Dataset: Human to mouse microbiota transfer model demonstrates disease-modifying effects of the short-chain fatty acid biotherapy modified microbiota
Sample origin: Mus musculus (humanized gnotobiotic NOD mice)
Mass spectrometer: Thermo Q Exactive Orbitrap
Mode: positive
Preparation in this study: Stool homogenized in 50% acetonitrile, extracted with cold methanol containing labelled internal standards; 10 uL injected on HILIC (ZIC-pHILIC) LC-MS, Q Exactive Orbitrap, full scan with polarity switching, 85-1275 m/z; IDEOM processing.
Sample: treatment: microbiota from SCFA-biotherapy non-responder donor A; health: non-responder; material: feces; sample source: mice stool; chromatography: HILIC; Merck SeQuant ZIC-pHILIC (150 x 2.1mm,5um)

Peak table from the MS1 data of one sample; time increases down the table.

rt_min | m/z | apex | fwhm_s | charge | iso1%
7.61 | 468.1869 | 2.4e6 | 6 | - | -
7.61 | 473.2139 | 2.3e6 | 7 | - | -
7.61 | 396.1294 | 1.7e6 | 15 | - | -
7.61 | 165.0549 | 1.4e6 | 4 | - | -
7.61 | 381.1177 | 1.3e6 | 9 | - | -
7.61 | 393.1671 | 1.3e6 | 12 | - | -
7.61 | 410.1455 | 1.2e6 | 5 | - | -
7.62 | 322.1439 | 5.1e6 | 5 | - | -
7.62 | 354.1542 | 5.1e6 | 7 | - | -
7.62 | 450.1790 | 4.7e6 | 5 | 1 | 29
7.62 | 243.0869 | 4.2e6 | 6 | - | -
7.62 | 362.1237 | 4.1e6 | 32 | - | -
7.62 | 397.1132 | 4.0e6 | 60 | 1 | 25
7.62 | 337.1759 | 3.9e6 | 7 | - | -
7.62 | 370.1490 | 3.5e6 | 66 | - | -
7.62 | 414.3222 | 3.2e6 | 5 | - | -
7.62 | 426.2628 | 3.2e6 | 5 | - | -
7.62 | 310.1472 | 3.2e6 | 7 | - | -
7.62 | 477.1400 | 3.0e6 | 5 | - | -
7.62 | 298.0966 | 2.8e6 | 6 | - | -
7.62 | 447.1289 | 2.8e6 | 5 | - | -
7.62 | 368.1701 | 2.7e6 | 7 | - | -
7.62 | 335.1613 | 2.7e6 | 25 | - | -
7.62 | 317.1137 | 2.5e6 | 9 | - | -
7.62 | 337.1396 | 2.4e6 | 7 | - | -
7.62 | 366.1313 | 2.4e6 | 6 | - | -
7.62 | 338.1386 | 2.4e6 | 7 | - | -
7.62 | 350.1239 | 2.3e6 | 10 | - | -
7.62 | 378.1187 | 2.3e6 | 11 | - | -
7.62 | 338.1611 | 2.3e6 | 7 | - | -
7.62 | 408.1662 | 2.3e6 | 13 | - | -
7.62 | 327.1077 | 2.3e6 | 11 | - | -
7.62 | 308.2589 | 2.2e6 | 5 | - | -
7.62 | 301.1190 | 2.2e6 | 6 | - | -
7.62 | 348.1452 | 2.1e6 | 8 | - | -
7.62 | 212.1286 | 2.1e6 | 6 | - | -
7.62 | 266.1392 | 2.1e6 | 7 | - | -
7.62 | 320.1130 | 2.1e6 | 13 | - | -
7.62 | 321.1447 | 2.1e6 | 64 | - | -
7.62 | 287.1393 | 2.0e6 | 6 | - | -
7.62 | 447.1784 | 2.0e6 | 5 | - | -
7.62 | 498.3251 | 2.0e6 | 7 | - | -
7.62 | 299.1603 | 1.9e6 | 9 | - | -
7.62 | 389.1703 | 1.9e6 | 12 | - | -
7.62 | 345.1180 | 1.8e6 | 9 | - | -
7.62 | 304.1185 | 1.8e6 | 22 | - | -
7.62 | 305.1500 | 1.8e6 | 14 | - | -
7.62 | 423.1784 | 1.7e6 | 14 | - | -
7.62 | 345.1450 | 1.7e6 | 7 | - | -
7.62 | 225.0764 | 1.7e6 | 13 | - | -
7.62 | 362.1442 | 1.7e6 | 4 | - | -
7.62 | 436.1607 | 1.7e6 | 4 | - | -
7.62 | 426.1765 | 1.6e6 | 15 | - | -
7.62 | 324.1271 | 1.6e6 | 5 | - | -
7.62 | 466.1713 | 1.6e6 | 8 | - | -
7.62 | 512.2046 | 1.6e6 | 9 | - | -
7.62 | 435.1799 | 1.6e6 | 6 | - | -
7.62 | 309.2063 | 1.6e6 | 12 | - | -
7.62 | 449.1937 | 1.5e6 | 7 | - | -
7.62 | 272.1495 | 1.5e6 | 11 | - | -
7.62 | 391.2084 | 1.5e6 | 13 | - | -
7.62 | 377.1353 | 1.5e6 | 15 | - | -
7.62 | 354.1184 | 1.4e6 | 22 | - | -
7.62 | 422.1821 | 1.4e6 | 8 | - | -
7.62 | 405.1658 | 1.4e6 | 53 | - | -
7.62 | 318.1343 | 1.4e6 | 16 | - | -
7.62 | 276.0880 | 1.4e6 | 30 | - | -
7.62 | 424.2800 | 1.2e6 | 6 | - | -
7.62 | 373.1757 | 1.2e6 | 5 | - | -
7.62 | 343.1299 | 1.2e6 | 11 | - | -
7.62 | 260.1503 | 1.1e6 | 6 | - | -
7.62 | 374.1816 | 1.1e6 | 13 | - | -
7.62 | 392.1344 | 1.1e6 | 7 | - | -
7.62 | 371.1601 | 1.1e6 | 6 | - | -
7.62 | 422.1445 | 1.0e6 | 17 | - | -
7.62 | 243.0979 | 1.0e6 | 19 | - | -
7.64 | 283.1656 | 4.5e6 | 8 | - | -
7.64 | 196.1338 | 4.5e6 | 4 | - | -
7.64 | 154.0867 | 4.3e6 | 5 | - | -
7.64 | 300.1434 | 4.3e6 | 61 | - | -
7.64 | 206.1182 | 4.3e6 | 4 | - | -
7.64 | 595.3500 | 4.3e6 | 5 | 1 | 34
7.64 | 266.1244 | 4.3e6 | 6 | - | -
7.64 | 323.1599 | 4.1e6 | 10 | - | -
7.64 | 210.1133 | 4.0e6 | 9 | - | -
7.64 | 323.1236 | 3.9e6 | 6 | - | -
7.64 | 398.1442 | 3.9e6 | 106 | - | -
7.64 | 280.1175 | 3.8e6 | 11 | - | -
7.64 | 306.1337 | 3.7e6 | 6 | - | -
7.64 | 231.1708 | 3.5e6 | 5 | - | -
7.64 | 364.1388 | 3.4e6 | 7 | - | -
7.64 | 341.1705 | 3.4e6 | 20 | - | -
7.64 | 296.1491 | 3.3e6 | 8 | - | -
7.64 | 336.2539 | 3.2e6 | 4 | - | -
7.64 | 263.1397 | 3.2e6 | 6 | - | -
7.64 | 278.1390 | 3.2e6 | 6 | - | -
7.64 | 262.1079 | 3.1e6 | 7 | - | -
7.64 | 264.1232 | 3.1e6 | 16 | - | -
7.64 | 334.2381 | 3.0e6 | 6 | - | -
7.64 | 402.2848 | 3.0e6 | 5 | - | -
7.64 | 388.1607 | 2.9e6 | 6 | - | -
7.64 | 361.1397 | 2.9e6 | 10 | - | -
7.64 | 452.3132 | 2.8e6 | 5 | - | -
7.64 | 379.1505 | 2.8e6 | 6 | - | -
7.64 | 384.2867 | 2.8e6 | 7 | - | -
7.64 | 430.3166 | 2.8e6 | 5 | - | -
7.64 | 360.2746 | 2.7e6 | 10 | - | -
7.64 | 336.1442 | 2.7e6 | 8 | - | -
7.64 | 321.2177 | 2.6e6 | 9 | - | -
7.64 | 127.0504 | 2.6e6 | 5 | - | -
7.64 | 416.3373 | 2.6e6 | 5 | - | -
7.64 | 384.1644 | 2.6e6 | 8 | - | -
7.64 | 224.1285 | 2.5e6 | 7 | - | -
7.64 | 184.1086 | 2.5e6 | 6 | - | -
7.64 | 332.1981 | 2.5e6 | 6 | - | -
7.64 | 368.2914 | 2.5e6 | 4 | - | -
7.64 | 330.2645 | 2.5e6 | 6 | - | -
7.64 | 332.1503 | 2.4e6 | 6 | - | -
7.64 | 433.1984 | 2.3e6 | 3 | - | -
7.64 | 290.1391 | 2.3e6 | 6 | - | -
7.64 | 368.1325 | 2.3e6 | 43 | - | -
7.64 | 330.1542 | 2.3e6 | 31 | - | -
7.64 | 359.2302 | 2.3e6 | 6 | - | -
7.64 | 365.1712 | 2.2e6 | 10 | - | -
7.64 | 372.1653 | 2.2e6 | 16 | - | -
7.64 | 124.0760 | 2.1e6 | 5 | - | -
7.64 | 448.2812 | 2.1e6 | 5 | - | -
7.64 | 246.1130 | 2.1e6 | 6 | - | -
7.64 | 466.2912 | 2.0e6 | 9 | - | -
7.64 | 356.1706 | 2.0e6 | 9 | - | -
7.64 | 208.1338 | 2.0e6 | 5 | - | -
7.64 | 310.1647 | 2.0e6 | 7 | - | -
7.64 | 639.3245 | 2.0e6 | 14 | - | -
7.64 | 436.2715 | 2.0e6 | 5 | - | -
7.64 | 444.2961 | 1.9e6 | 5 | - | -
7.64 | 379.1023 | 1.9e6 | 18 | - | -
7.64 | 309.1808 | 1.9e6 | 8 | - | -
7.64 | 450.2959 | 1.9e6 | 6 | - | -
7.64 | 264.0869 | 1.8e6 | 14 | - | -
7.64 | 349.1758 | 1.8e6 | 11 | - | -
7.64 | 432.3328 | 1.8e6 | 4 | - | -
7.64 | 250.1443 | 1.7e6 | 12 | - | -
7.64 | 308.1496 | 1.7e6 | 11 | - | -
7.64 | 307.1665 | 1.7e6 | 11 | - | -
7.64 | 268.1305 | 1.7e6 | 11 | - | -
7.64 | 378.1552 | 1.7e6 | 12 | - | -
7.64 | 358.2592 | 1.7e6 | 4 | - | -
7.64 | 198.1132 | 1.7e6 | 10 | - | -
7.64 | 192.1026 | 1.6e6 | 5 | - | -
7.64 | 341.1506 | 1.6e6 | 5 | - | -
7.64 | 234.1129 | 1.6e6 | 5 | - | -
7.64 | 293.1133 | 1.6e6 | 39 | - | -
7.64 | 312.1928 | 1.6e6 | 9 | - | -
7.64 | 257.1502 | 1.6e6 | 9 | - | -
7.64 | 585.2940 | 1.5e6 | 13 | - | -
7.64 | 710.3828 | 1.5e6 | 5 | - | -
7.64 | 188.1288 | 1.5e6 | 10 | - | -
7.64 | 302.1598 | 1.4e6 | 45 | - | -
7.64 | 302.1034 | 1.4e6 | 15 | - | -
7.64 | 316.1190 | 1.4e6 | 14 | - | -
7.64 | 279.1708 | 1.4e6 | 7 | - | -
7.64 | 431.1826 | 1.4e6 | 11 | - | -
7.64 | 332.1135 | 1.3e6 | 11 | - | -
7.64 | 346.1281 | 1.3e6 | 7 | - | -
7.64 | 421.1621 | 1.3e6 | 6 | - | -
7.64 | 442.3172 | 1.3e6 | 12 | - | -
7.64 | 407.1823 | 1.2e6 | 13 | - | -
7.64 | 336.1639 | 1.2e6 | 8 | - | -
7.64 | 330.1349 | 1.2e6 | 6 | - | -
7.64 | 367.1864 | 1.2e6 | 16 | - | -
7.64 | 254.1143 | 1.2e6 | 18 | - | -
7.64 | 267.1132 | 1.2e6 | 6 | - | -
7.64 | 326.2089 | 1.1e6 | 14 | - | -
7.64 | 317.1508 | 1.1e6 | 5 | - | -
7.64 | 259.1292 | 1.1e6 | 20 | - | -
7.64 | 253.1550 | 1.0e6 | 23 | - | -
7.65 | 295.1652 | 4.3e6 | 13 | - | -
7.65 | 258.1457 | 4.2e6 | 6 | - | -
7.65 | 460.2918 | 3.7e6 | 5 | - | -
7.65 | 199.1084 | 3.1e6 | 8 | - | -
7.65 | 220.0977 | 3.0e6 | 12 | - | -
7.65 | 237.1239 | 3.0e6 | 9 | - | -
7.65 | 178.0868 | 3.0e6 | 20 | - | -
7.65 | 308.1122 | 2.8e6 | 41 | - | -
7.65 | 208.0975 | 2.7e6 | 10 | - | -
7.65 | 200.1401 | 2.7e6 | 6 | - | -
7.65 | 434.2571 | 2.5e6 | 5 | - | -
7.65 | 329.1142 | 2.4e6 | 9 | - | -
7.65 | 363.1549 | 2.3e6 | 14 | - | -
7.65 | 273.1816 | 2.1e6 | 8 | - | -
7.65 | 484.3034 | 2.0e6 | 6 | - | -
7.65 | 347.1602 | 2.0e6 | 10 | - | -
7.65 | 235.1081 | 1.9e6 | 15 | - | -
7.65 | 425.1931 | 1.9e6 | 9 | - | -
7.65 | 307.1287 | 1.8e6 | 14 | - | -
7.65 | 293.1496 | 1.7e6 | 15 | - | -
7.65 | 350.2086 | 1.7e6 | 7 | - | -
7.65 | 479.2133 | 1.6e6 | 9 | - | -
7.65 | 360.2540 | 1.5e6 | 5 | - | -
7.65 | 395.1820 | 1.4e6 | 13 | - | -
